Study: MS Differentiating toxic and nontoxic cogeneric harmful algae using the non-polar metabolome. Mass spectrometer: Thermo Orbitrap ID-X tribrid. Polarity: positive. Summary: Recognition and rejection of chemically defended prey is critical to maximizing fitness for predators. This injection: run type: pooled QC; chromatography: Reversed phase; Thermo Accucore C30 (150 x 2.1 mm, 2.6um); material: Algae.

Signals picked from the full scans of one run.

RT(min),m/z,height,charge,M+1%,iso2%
2.75,578.445,5.3e5,-,-,-
2.76,772.500,3.9e6,1,41,-
2.76,1150.794,1.5e6,1,66,28
2.76,732.541,1.1e6,1,54,-
2.76,760.500,9.2e5,1,45,-
2.76,680.531,6.4e5,-,-,-
2.77,696.484,1.2e6,1,33,-
2.77,1717.047,8.1e5,1,72,-
2.77,904.524,7.5e5,1,55,-
2.78,1741.050,2.3e6,1,109,55
2.78,173.448,8.8e5,-,-,-
2.78,850.560,7.0e5,-,-,-
2.79,331.227,2.8e6,1,25,-
2.79,854.578,1.7e6,1,52,-
2.79,694.504,1.6e6,1,44,-
2.79,767.474,1.4e6,1,59,-
2.79,868.594,1.3e6,1,54,-
2.79,810.496,1.3e6,1,53,25
2.79,811.511,1.0e6,-,-,-
2.79,810.515,7.7e5,-,-,-
2.79,992.745,6.6e5,-,-,-
2.79,830.542,5.8e5,-,-,-
2.80,173.449,9.3e5,-,-,-
2.80,756.541,3.4e6,1,40,-
2.80,754.477,3.0e6,1,42,9
2.80,728.567,2.2e6,1,39,12
2.80,642.494,1.8e6,1,33,-
2.80,692.489,1.5e6,1,49,-
2.80,670.526,8.0e5,-,-,-
2.80,948.719,6.9e5,-,-,-
2.80,662.499,6.8e5,1,34,-
2.80,610.468,5.8e5,-,-,-
2.81,806.557,2.9e6,1,44,18
2.81,794.556,2.3e6,1,48,13
2.81,956.682,9.9e5,1,73,-
2.81,886.583,7.5e5,1,71,-
2.82,367.336,1.3e6,1,32,-
2.82,979.539,1.0e6,1,56,-
2.82,786.551,9.1e5,-,-,-
2.82,904.693,8.5e5,1,73,-
2.82,417.377,6.8e5,-,-,-
2.82,636.505,6.4e5,-,-,-
2.82,934.641,6.1e5,1,74,-
2.82,699.460,5.5e5,1,46,-
2.84,946.641,6.7e5,-,-,-
2.85,774.516,3.5e6,1,47,16
2.85,700.536,2.8e6,1,37,9
2.85,874.641,9.8e5,1,44,-
2.85,734.557,5.5e5,1,60,-
2.86,868.651,1.8e6,1,49,-
2.86,866.672,1.7e6,1,66,30
2.86,904.724,7.9e5,-,-,-
2.86,463.378,7.0e5,-,-,-
2.86,864.575,6.3e5,1,49,-
2.86,1060.693,6.1e5,1,76,-
2.87,333.242,3.4e6,1,21,-
2.87,736.515,1.9e6,1,44,-
2.87,750.552,1.8e6,1,40,-
2.87,784.573,1.4e6,1,78,-
2.87,856.594,1.2e6,1,74,-
2.87,870.609,9.7e5,-,-,-
2.87,905.727,8.9e5,-,-,-
2.87,574.468,8.7e5,-,-,-
2.87,1046.678,8.0e5,1,64,-
2.87,635.467,7.9e5,-,-,-
2.87,1750.036,7.5e5,1,124,73
2.87,848.625,7.3e5,1,79,-
2.87,940.651,6.4e5,1,73,-
2.88,1559.952,4.6e6,1,105,61
2.88,1004.630,1.6e6,1,90,28
2.88,1568.053,7.1e5,1,102,-
2.88,575.471,5.4e5,-,-,-
2.89,744.541,3.8e6,1,41,-
2.89,688.536,2.8e6,1,33,-
2.89,340.357,1.6e6,1,20,-
2.89,173.448,8.9e5,-,-,-
2.89,802.583,8.0e5,1,47,-
2.89,742.477,7.5e5,1,31,-
2.89,930.540,6.9e5,1,47,-
2.89,816.641,6.1e5,-,-,-
2.90,756.541,2.8e6,-,-,-
2.90,712.515,2.1e6,1,51,22
2.90,850.560,2.0e6,1,66,33
2.90,769.489,1.1e6,1,71,-
2.90,905.574,9.5e5,1,55,-
2.90,888.599,7.0e5,-,-,-
2.90,1002.596,6.1e5,-,-,-
2.90,812.512,5.9e5,1,52,-
2.91,988.599,2.2e6,1,49,-
2.91,696.520,1.4e6,1,44,-
2.91,840.641,1.1e6,1,45,-
2.91,902.614,7.3e5,1,70,-
2.91,772.615,6.3e5,1,39,-
2.91,975.667,1.3e6,-,-,-
2.91,720.520,1.2e6,-,-,-
2.91,880.651,1.1e6,1,59,-
2.91,830.578,6.7e5,1,50,-
2.91,530.442,5.9e5,-,-,-
2.91,718.505,5.5e5,1,51,-
2.92,437.483,3.7e6,1,34,-
2.92,804.264,1.7e6,1,65,35
2.92,612.483,1.0e6,1,36,-
2.92,354.409,9.0e5,1,32,-
2.92,1000.599,7.9e5,1,76,-
2.93,780.493,3.1e6,1,53,10
2.93,436.342,1.1e6,1,31,-
2.93,405.213,1.1e6,-,-,-
2.93,478.389,6.1e5,-,-,-
2.93,724.551,5.4e5,1,44,-
2.94,772.573,1.7e6,1,62,-
2.94,722.536,7.1e5,1,49,-
2.94,728.588,5.7e5,1,45,-
2.94,614.161,5.7e5,-,-,-
2.95,875.636,1.3e6,1,59,20
2.95,759.661,1.2e6,1,51,-
2.95,958.558,7.9e5,-,-,-
2.95,437.435,6.9e5,1,34,-
2.95,701.476,5.9e5,1,44,-
2.95,932.602,5.7e5,1,55,36
2.96,796.615,2.6e6,1,51,11
2.96,391.366,1.6e6,1,26,-
2.96,414.442,1.3e6,1,29,-
2.96,958.698,1.3e6,1,58,21
2.96,413.421,7.8e5,1,24,-
2.96,506.441,6.6e5,-,-,-
2.96,442.473,6.3e5,-,-,-
2.96,759.743,5.4e5,-,-,-
2.97,871.620,1.8e6,1,69,16
2.97,846.609,1.8e6,1,60,-
2.97,710.578,8.5e5,1,33,-
2.97,767.486,7.1e5,1,60,-
2.98,793.486,2.5e6,1,53,10
2.99,720.541,1.6e6,1,46,-
3.00,612.164,2.1e6,1,42,-
3.00,790.562,1.1e6,-,-,-
3.00,1006.698,8.8e5,1,61,25
3.01,762.531,3.9e6,1,45,11
3.01,752.567,2.9e6,1,44,15
3.01,706.719,1.4e6,1,45,13
3.01,732.541,1.2e6,1,37,-
3.01,1163.881,1.1e6,1,77,31
3.01,838.527,9.2e5,1,54,-
3.01,839.542,8.2e5,-,-,-
3.01,694.504,7.7e5,-,-,-
3.01,896.625,6.4e5,1,59,-
3.01,959.560,5.6e5,-,-,-
3.02,801.553,4.3e6,1,48,13
3.02,746.536,2.3e6,1,60,-
3.02,771.589,2.1e6,1,67,13
3.02,1611.983,1.8e6,1,125,65
3.02,633.452,1.6e6,1,50,-
3.02,882.609,9.3e5,1,62,60
3.02,359.258,6.8e5,-,-,-
3.02,1007.860,6.1e5,1,73,-
3.02,640.536,5.5e5,-,-,-
3.02,331.227,5.5e5,-,-,-
3.02,974.648,1.6e6,1,60,30
3.02,662.499,1.5e6,1,61,10
3.02,1751.052,7.7e5,1,111,52
3.02,791.565,5.6e5,-,-,-
3.03,752.589,2.9e6,1,42,-
3.03,736.573,2.2e6,1,63,8
3.03,828.599,1.6e6,1,56,-
3.03,824.531,1.5e6,1,42,-
3.03,727.591,1.5e6,1,28,-
3.03,621.473,8.8e5,1,37,-
3.03,670.526,8.3e5,-,-,-
3.03,774.567,8.2e5,1,56,-
3.03,508.556,7.9e5,-,-,-
3.04,744.520,1.3e6,1,45,-
3.04,666.552,1.1e6,1,48,-
3.04,830.509,9.7e5,1,64,-
3.04,690.531,7.8e5,1,51,-
3.05,772.551,9.4e5,1,34,-
3.05,173.448,8.7e5,-,-,-
3.05,674.535,5.5e5,1,46,-
3.06,740.604,3.2e6,1,51,14
3.06,978.615,2.3e6,1,55,27
3.06,589.446,6.4e5,-,-,-
3.06,839.600,6.0e5,1,35,-
3.06,761.448,5.5e5,-,-,-
3.07,338.342,1.7e6,-,-,-
3.08,758.557,2.9e6,1,50,13
3.08,661.465,2.8e6,1,49,12
3.08,789.534,2.3e6,1,23,-
3.08,606.476,1.4e6,1,41,-
3.08,793.486,1.0e6,1,53,-
3.08,686.183,9.1e5,-,-,-
3.08,639.483,7.0e5,-,-,-
3.08,752.604,6.6e5,1,33,-
3.08,909.679,6.1e5,-,-,-
3.08,312.326,5.6e5,-,-,-
3.09,1066.652,3.0e6,1,56,22
3.09,868.570,1.2e6,1,63,-
3.09,742.583,9.6e5,1,36,-
3.09,614.499,8.4e5,1,40,-
3.09,419.316,6.1e5,-,-,-
3.09,822.609,5.7e5,-,-,-
3.10,708.562,2.4e6,1,37,31
3.10,682.525,1.3e6,1,52,-
3.10,675.676,1.1e6,-,-,-
3.10,646.504,9.2e5,-,-,-
3.11,724.534,4.0e6,1,43,9
3.13,1616.015,2.4e6,1,115,74
3.13,1439.022,2.1e6,1,89,41
3.13,797.519,5.7e5,-,-,-
3.14,670.468,2.3e6,1,59,-
3.14,635.467,1.8e6,1,42,-
3.14,760.573,1.3e6,1,56,-
3.14,938.672,8.6e5,1,60,-
3.14,884.625,7.5e5,1,50,-
3.14,333.242,7.3e5,-,-,-
3.14,840.543,7.0e5,1,58,-
3.14,698.499,6.2e5,-,-,-
3.14,835.476,6.1e5,-,-,-
3.14,740.546,6.1e5,-,-,-
3.14,600.483,5.9e5,-,-,-
3.14,644.489,5.4e5,-,-,-
3.14,622.525,2.1e6,1,33,-
3.14,826.546,1.5e6,1,45,-
3.14,642.473,9.1e5,1,54,-
3.14,760.513,8.1e5,-,-,-
3.14,784.572,7.2e5,1,66,-
3.14,647.508,5.4e5,-,-,-
3.15,832.524,3.0e6,1,54,-
3.15,610.447,2.0e6,1,61,-
3.16,832.593,1.5e6,1,59,-
3.16,876.656,1.4e6,1,50,-
3.16,844.630,1.1e6,1,45,-
3.16,331.227,1.0e6,-,-,-
3.16,1580.025,7.9e5,1,52,-
3.16,1028.631,6.4e5,1,84,-
3.17,587.410,1.6e6,1,41,-
3.17,843.502,7.7e5,-,-,-
3.17,730.583,6.2e5,1,37,-
3.18,605.420,2.0e6,1,50,-
3.18,616.515,7.2e5,1,28,-
3.18,930.645,7.2e5,1,73,30
3.18,1386.921,7.1e5,1,89,-
3.18,1231.815,6.8e5,1,108,65
3.18,638.499,5.9e5,1,45,-
3.19,906.538,2.3e6,1,73,-
3.19,812.604,2.0e6,1,55,-
3.19,664.536,2.0e6,1,36,20
3.19,870.588,1.9e6,1,59,-
3.19,787.464,1.5e6,1,36,-
3.19,478.389,6.6e5,1,40,-
3.19,976.664,5.7e5,1,53,-
3.19,598.447,5.6e5,1,57,-
3.20,818.578,1.8e6,1,44,-
3.20,624.483,6.2e5,-,-,-
3.20,670.504,6.0e5,-,-,-
3.21,878.282,2.1e6,1,79,-
3.21,814.583,2.1e6,1,64,-
3.21,611.467,8.0e5,1,39,-
3.21,841.579,6.4e5,-,-,-
3.21,392.288,5.6e5,-,-,-
3.21,622.504,5.6e5,-,-,-
3.22,738.515,1.4e6,1,50,-
3.22,1021.592,7.0e5,-,-,-
3.22,1116.668,6.2e5,1,92,-
3.23,728.567,1.7e6,1,54,-
3.24,856.558,2.8e6,1,45,-
3.24,762.588,9.1e5,-,-,-
3.24,865.321,8.2e5,-,-,-
3.24,879.978,7.9e5,-,-,-
3.24,880.993,6.1e5,-,-,-
3.24,866.310,5.6e5,-,-,-
3.25,1766.182,9.4e5,-,-,-
3.25,578.499,2.3e6,1,38,-
3.25,1768.188,6.2e5,-,-,-
3.26,904.599,4.0e6,1,41,-
3.26,788.604,3.9e6,1,49,-
3.26,620.492,2.7e6,1,32,-
3.26,173.448,1.5e6,-,-,-
3.26,838.619,1.2e6,1,81,-
3.27,600.483,1.8e6,-,-,-
3.27,810.529,9.6e5,-,-,-
3.29,868.672,8.9e5,-,-,-
3.29,858.540,8.2e5,-,-,-
3.29,1595.101,6.2e5,-,-,-
3.30,1425.007,3.1e6,1,113,53
3.30,746.557,2.9e6,1,61,-
3.30,674.520,2.1e6,1,48,-
3.30,173.449,1.9e6,-,-,-
3.30,1566.120,1.3e6,1,133,-
3.30,653.442,1.3e6,-,-,-
3.30,766.504,9.9e5,-,-,-
3.30,778.714,9.7e5,-,-,-
3.30,601.487,7.5e5,-,-,-
3.30,699.503,7.5e5,-,-,-
3.30,754.563,7.3e5,-,-,-
3.31,612.462,1.7e6,-,-,-
3.31,620.510,8.9e5,-,-,-
3.31,779.729,6.5e5,-,-,-
3.31,1851.425,5.5e5,-,-,-
3.32,740.546,2.4e6,1,41,-
3.32,607.436,2.2e6,1,33,-
3.32,808.524,2.0e6,1,47,-
3.32,589.425,1.1e6,-,-,-
3.33,686.182,4.1e6,1,39,29
3.33,716.567,2.4e6,1,47,-
3.33,1400.982,1.9e6,1,88,-
3.33,617.518,1.9e6,-,-,-
3.33,698.499,1.8e6,-,-,-
3.33,465.514,9.9e5,1,42,-
3.33,333.242,8.5e5,-,-,-
3.33,755.566,7.3e5,-,-,-
3.34,878.569,3.8e6,1,61,24
3.34,736.513,2.0e6,1,43,-
3.34,830.614,1.3e6,1,54,-
3.34,804.598,7.9e5,-,-,-
3.34,845.517,6.6e5,-,-,-
3.35,629.418,3.3e6,1,36,-
3.35,740.531,2.4e6,1,44,-
3.35,640.515,1.6e6,1,41,-
3.35,816.598,1.5e6,1,47,-
3.35,762.531,7.2e5,-,-,-
3.35,636.462,6.9e5,-,-,-
3.35,862.541,6.2e5,-,-,-
3.35,547.472,5.7e5,-,-,-
3.36,816.562,2.7e6,1,49,-
3.36,652.494,2.3e6,1,40,-
3.36,834.540,1.0e6,1,66,-
3.36,928.599,6.8e5,-,-,-
3.36,447.347,1.6e6,1,34,-
3.36,492.405,1.4e6,1,43,-
3.36,534.452,7.4e5,-,-,-
3.36,821.517,6.8e5,1,49,-
3.37,903.667,4.0e6,1,63,18
3.37,590.445,1.2e6,1,35,-
3.37,824.646,1.0e6,1,44,-
3.37,684.541,1.0e6,1,30,-
3.37,712.572,7.6e5,1,47,-
3.37,668.546,6.6e5,-,-,-
3.37,405.213,5.7e5,-,-,-
3.38,798.588,3.4e6,1,46,-
3.38,754.619,5.8e5,1,61,-
3.39,811.497,1.0e6,1,57,23
3.39,844.758,8.9e5,1,39,-
3.40,865.579,1.4e6,-,-,-
3.40,865.737,5.5e5,1,50,22
3.41,419.397,3.4e6,1,30,5
3.41,815.805,3.3e6,1,52,15
3.41,441.453,2.1e6,1,31,-
3.41,954.615,8.8e5,1,53,-
3.41,512.551,6.1e5,1,29,-
3.42,442.473,3.4e6,1,31,4
3.42,470.504,1.8e6,1,28,-
3.42,843.755,1.7e6,-,-,-
3.42,880.928,1.4e6,1,60,14
3.42,1212.213,1.3e6,1,76,34
3.42,787.693,1.1e6,1,54,-
3.42,455.468,5.7e5,1,26,-
3.43,748.572,1.5e6,1,46,18
3.43,859.539,1.1e6,1,56,-
3.43,616.461,1.0e6,1,46,-
3.45,770.614,2.3e6,1,54,11
3.45,576.483,9.0e5,-,-,-
3.45,536.588,6.2e5,1,30,-
3.45,843.646,5.6e5,1,54,-
3.45,670.504,5.4e5,1,40,-
3.46,780.620,1.6e6,1,45,8
3.46,760.201,1.2e6,1,54,39
3.46,628.551,7.2e5,1,38,-
3.46,1256.736,6.3e5,1,55,34
3.46,871.533,6.0e5,1,80,-
3.46,857.625,5.9e5,1,67,-
3.46,478.389,5.4e5,1,32,-
3.47,631.433,1.5e6,1,36,-
3.47,650.536,7.9e5,1,46,-
3.47,814.619,6.4e5,-,-,-
3.47,642.473,6.1e5,1,37,-
3.47,832.557,5.8e5,1,71,-
3.48,866.578,3.8e6,1,52,18
3.48,760.573,1.7e6,1,44,15
3.48,853.579,1.2e6,-,-,-
3.48,780.599,1.1e6,1,63,16
3.48,718.562,1.0e6,1,42,-
3.48,655.433,9.2e5,1,53,-
3.48,842.578,5.4e5,-,-,-
3.48,654.509,3.3e6,1,51,8
3.48,609.451,1.1e6,1,53,-
3.48,605.477,9.2e5,1,40,-
3.48,943.662,6.4e5,1,53,-
3.48,615.441,6.3e5,1,40,-
3.49,690.530,3.0e6,1,50,-
3.49,638.478,2.4e6,1,44,12
3.49,922.677,2.2e6,1,73,24
3.49,724.572,1.3e6,1,49,-
3.49,581.478,1.2e6,1,44,-
3.49,633.452,1.1e6,1,44,-
3.49,698.557,8.8e5,1,48,-
3.49,744.520,8.4e5,1,69,-
3.49,899.672,8.1e5,1,59,-
3.49,938.672,6.8e5,1,58,-
3.50,1585.067,3.1e6,1,104,49
3.50,1551.014,2.3e6,1,84,34
3.50,789.479,2.3e6,1,48,15
3.50,787.523,2.0e6,1,25,-
